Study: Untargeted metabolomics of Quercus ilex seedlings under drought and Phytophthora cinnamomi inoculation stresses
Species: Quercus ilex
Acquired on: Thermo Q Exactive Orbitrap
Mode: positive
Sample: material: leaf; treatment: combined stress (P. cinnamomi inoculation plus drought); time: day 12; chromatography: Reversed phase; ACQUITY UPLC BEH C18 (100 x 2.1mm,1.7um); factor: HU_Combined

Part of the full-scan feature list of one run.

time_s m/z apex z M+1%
554 351.286 5.2e6 1 22
555 657.396 1.7e6 1 44
555 511.339 1.1e7 1 32
555 335.219 1.7e6 - -
555 453.335 1.5e6 1 33
556 389.229 7.8e6 1 23
556 219.174 2.0e6 1 20
556 267.156 2.5e6 1 15
557 191.085 5.3e6 1 15
557 173.984 2.5e6 - -
557 277.119 2.1e6 1 15
557 256.299 1.7e6 1 16
558 221.151 1.8e6 1 14
558 103.006 5.7e6 - -
558 803.454 3.0e6 1 48
559 302.305 2.4e6 1 19
559 140.068 1.9e6 - -
559 338.266 1.8e6 1 20
560 134.996 9.7e6 1 3
561 351.286 1.3e7 1 21
561 293.283 1.8e6 1 21
561 391.245 1.3e7 1 22
561 351.252 1.9e6 1 25
562 380.330 7.5e6 1 27
562 162.991 2.3e6 - -
562 289.177 1.8e6 1 19
562 249.184 1.6e6 1 15
563 313.213 7.0e6 1 21
563 273.221 1.6e6 1 22
563 301.213 2.5e6 - -
563 296.258 1.4e6 1 20
563 125.986 8.6e6 - -
564 289.153 3.6e6 1 13
564 267.171 1.7e6 1 14
565 228.268 9.8e6 1 15
566 149.023 1.1e7 - -
566 317.114 2.7e6 1 18
566 515.550 6.0e6 1 30
566 351.286 5.3e6 1 21
566 166.985 4.7e6 - -
566 280.261 3.7e6 1 16
566 278.247 2.0e6 1 21
567 305.211 8.9e6 1 20
567 173.984 2.7e6 - -
568 149.023 7.1e6 - -
568 397.095 1.4e6 1 22
568 351.099 6.7e6 1 22
568 91.054 2.3e6 - -
568 647.260 1.9e6 1 39
568 318.240 8.6e6 1 18
568 289.153 1.8e6 1 16
568 316.284 1.5e6 - -
569 90.976 4.0e6 - -
569 296.258 2.2e6 1 21
569 281.172 4.5e6 1 15
569 613.276 3.2e6 1 44
570 337.234 1.7e6 - -
570 259.190 1.5e6 1 15
570 310.201 2.3e6 - -
570 173.078 1.7e6 - -
570 317.114 1.1e7 1 17
570 363.111 8.4e6 1 18
570 338.232 4.4e6 1 23
570 324.216 3.0e6 1 20
570 288.253 3.0e6 1 22
570 395.137 2.9e6 1 21
570 121.028 2.3e6 - -
570 588.386 1.5e6 1 38
571 310.235 5.8e6 1 18
571 369.128 3.5e6 1 20
571 75.044 2.8e6 - -
571 98.984 8.4e6 - -
571 118.979 5.2e6 1 5
571 87.080 4.5e6 - -
571 593.344 1.4e6 - -
572 275.200 3.7e6 1 23
572 219.174 3.6e6 1 13
572 101.008 3.4e6 - -
572 83.081 4.8e6 - -
573 91.052 6.9e6 1 10
573 83.081 6.5e6 - -
573 240.268 4.5e6 1 18
573 777.646 3.1e6 1 59
573 79.075 3.0e6 - -
573 134.096 2.5e6 - -
573 329.408 2.4e6 - -
573 335.293 2.3e6 - -
573 83.332 2.3e6 - -
573 83.207 1.6e6 - -
573 116.987 1.4e6 - -
573 709.659 1.4e6 1 39
574 335.219 2.0e6 - -
574 329.480 2.0e6 - -
575 149.023 1.2e7 - -
575 383.203 2.8e6 1 20
575 333.173 5.4e6 1 19
575 295.167 2.0e6 1 19
575 497.359 1.8e6 1 39
576 320.256 8.3e6 1 21
576 339.190 2.7e6 1 20
576 280.263 2.3e6 1 21
576 293.172 1.4e6 - -
576 200.201 1.4e7 1 13
576 222.182 1.0e7 1 13
577 393.260 1.8e6 1 25
577 285.242 1.7e6 1 15
577 269.208 2.0e6 1 15
578 318.315 5.1e6 1 24
581 296.258 2.1e6 1 19
581 318.240 8.3e6 1 19
581 431.255 2.0e6 1 31
581 235.166 1.4e6 - -
581 398.214 1.4e6 1 23
582 324.214 2.9e6 1 18
582 365.266 1.6e6 1 22
584 214.216 8.4e6 1 13
584 236.198 3.7e6 1 13
584 280.263 4.7e6 1 19
584 310.237 6.3e6 1 19
584 107.049 2.1e6 - -
584 331.166 1.8e6 1 23
585 231.159 2.0e6 - -
585 495.344 1.5e6 - -
585 290.232 2.5e6 1 17
585 311.161 1.8e6 1 19
586 269.208 7.3e6 1 15
586 361.234 4.3e6 1 25
586 346.346 1.7e6 1 21
587 224.056 2.7e6 1 14
587 284.331 7.4e6 1 21
588 199.169 2.9e6 1 17
588 318.240 2.7e6 1 21
588 304.248 1.7e6 - -
588 395.276 2.6e6 - -
588 111.117 1.7e6 - -
588 298.346 1.4e6 1 20
589 313.234 3.6e6 1 20
589 310.168 2.8e6 1 21
589 264.172 1.8e6 1 18
589 317.208 6.8e6 1 20
589 324.214 4.3e6 1 18
589 295.226 3.1e6 1 19
589 172.133 1.5e6 - -
589 277.216 1.5e6 1 20
589 393.260 3.0e6 1 25
590 497.359 7.9e6 1 30
590 315.156 3.2e6 1 18
590 357.260 2.8e6 1 25
591 319.224 9.4e6 1 19
591 279.231 6.5e6 1 20
591 311.126 1.6e6 - -
591 401.287 2.0e6 1 22
591 320.255 5.2e6 1 19
592 269.208 1.9e6 1 19
592 309.203 6.1e6 1 18
592 445.313 1.5e6 1 25
592 287.221 1.5e6 1 20
593 351.286 1.4e6 1 25
593 425.214 6.7e6 1 21
593 286.310 5.1e6 1 20
594 499.375 2.3e6 1 38
594 242.284 1.6e6 1 17
594 361.234 1.4e6 1 25
595 353.268 8.6e6 1 23
595 393.308 2.4e6 1 25
595 371.326 2.0e6 1 21
595 358.164 7.5e6 2 38
595 405.260 2.2e6 1 23
595 694.400 1.6e6 1 43
596 402.357 9.0e6 1 26
596 449.287 1.9e6 1 28
597 322.271 5.5e6 1 21
597 493.313 2.2e6 1 30
597 537.339 2.1e6 1 31
597 394.329 1.8e6 1 23
597 581.365 1.8e6 1 31
598 324.253 1.3e7 1 19
598 107.049 8.8e6 1 7
598 345.182 4.9e6 1 19
598 195.101 4.1e6 1 12
598 251.164 3.3e6 1 18
598 338.268 1.6e6 1 22
598 149.059 2.0e6 - -
599 325.162 2.7e6 1 14
600 397.292 6.5e6 1 22
600 591.271 5.5e6 1 37
600 320.255 7.4e6 1 19
600 518.323 2.8e6 1 30
600 104.107 1.8e6 - -
600 540.305 1.4e6 1 35
601 149.023 4.1e6 - -
601 694.400 3.6e6 1 34
601 250.141 3.5e6 1 13
601 261.221 1.6e6 1 18
601 350.229 1.5e6 - -
601 358.164 1.2e7 2 33
601 322.271 5.5e6 1 18
601 725.365 1.8e6 1 49
601 249.182 1.8e6 - -
602 281.247 9.7e6 1 19
